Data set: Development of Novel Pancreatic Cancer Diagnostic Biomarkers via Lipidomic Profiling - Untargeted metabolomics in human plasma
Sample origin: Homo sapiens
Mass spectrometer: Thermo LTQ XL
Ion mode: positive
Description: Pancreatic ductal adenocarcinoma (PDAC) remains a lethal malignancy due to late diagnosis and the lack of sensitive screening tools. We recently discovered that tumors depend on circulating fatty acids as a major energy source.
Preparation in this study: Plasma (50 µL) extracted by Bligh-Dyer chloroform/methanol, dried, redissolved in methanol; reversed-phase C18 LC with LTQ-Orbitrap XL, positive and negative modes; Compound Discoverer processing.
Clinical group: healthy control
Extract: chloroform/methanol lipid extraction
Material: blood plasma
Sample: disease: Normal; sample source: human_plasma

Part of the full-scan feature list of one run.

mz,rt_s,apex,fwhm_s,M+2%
369.349,747,7.4e5,39,-
367.334,755,1.5e6,16,-
282.174,768,1.8e5,3,-
100.998,769,2.0e5,13,-
690.616,792,3.0e5,37,-
157.061,794,2.3e5,14,-
695.571,795,2.7e5,30,-
282.174,800,2.2e5,3,-
287.312,826,2.4e5,37,-
282.174,837,2.4e5,42,-
645.556,838,2.9e5,22,-
157.080,852,7.1e5,8,-
83.046,853,8.8e5,91,-
533.524,854,8.9e5,15,-
572.571,855,2.6e5,4,-
534.527,856,2.9e5,10,-
550.589,856,3.0e5,10,-
410.470,857,2.7e5,15,-
100.998,865,3.0e5,226,-
226.950,866,7.0e5,112,-
90.976,866,4.1e5,107,-
353.265,866,2.5e5,16,-
157.061,867,3.2e5,122,-
185.092,871,1.2e6,250,-
143.045,871,8.2e5,286,-
115.014,871,3.8e5,284,-
195.035,871,2.3e5,19,-
309.202,882,2.2e5,17,-
282.174,886,2.4e5,37,-
671.571,891,4.3e5,76,-
195.035,907,2.2e5,40,-
369.350,914,9.9e5,41,-
666.616,941,3.6e5,69,-
195.035,942,2.1e5,5,-
90.976,947,2.7e5,83,-
282.174,947,2.1e5,27,-
353.265,956,2.2e5,29,-
391.282,967,2.1e5,17,-
391.282,978,1.9e5,13,-
522.595,1015,3.4e5,41,-
260.192,1015,2.8e5,130,-
157.061,1015,2.7e5,59,-
282.174,1015,2.0e5,11,-
561.555,1027,2.7e5,13,-
195.035,1037,6.3e5,16,-
438.501,1037,4.9e5,18,-
83.046,1054,4.0e6,16,-
90.976,1054,2.9e6,16,-
362.925,1054,7.8e5,16,-
226.950,1056,4.7e6,16,-
158.963,1056,3.7e6,16,-
157.083,1056,1.2e6,36,-
294.937,1056,1.0e6,16,-
171.098,1056,4.0e5,306,-
220.933,1063,4.5e5,4,-
259.189,1064,2.3e6,168,-
152.946,1066,5.7e5,4,-
161.065,1068,2.0e6,6,-
205.074,1069,1.9e7,6,-
145.016,1069,1.5e7,7,-
191.022,1069,3.0e6,7,-
129.039,1069,2.4e6,6,-
274.974,1069,1.5e6,6,-
163.027,1069,9.4e5,4,-
189.096,1069,1.1e7,6,14
177.042,1069,1.6e6,5,-
258.997,1069,1.0e6,3,-
121.122,1073,3.2e7,22,-
152.946,1073,5.3e5,23,-
199.168,1082,3.6e5,6,-
221.046,1094,3.6e5,14,-
121.121,1101,3.2e7,28,-
121.121,1107,3.6e7,23,-
121.121,1131,3.6e7,40,-
152.946,1153,3.4e5,11,-
152.946,1157,3.3e5,4,-
152.946,1170,2.9e5,4,-
152.946,1180,3.3e5,4,-
152.946,1184,2.6e5,2,-
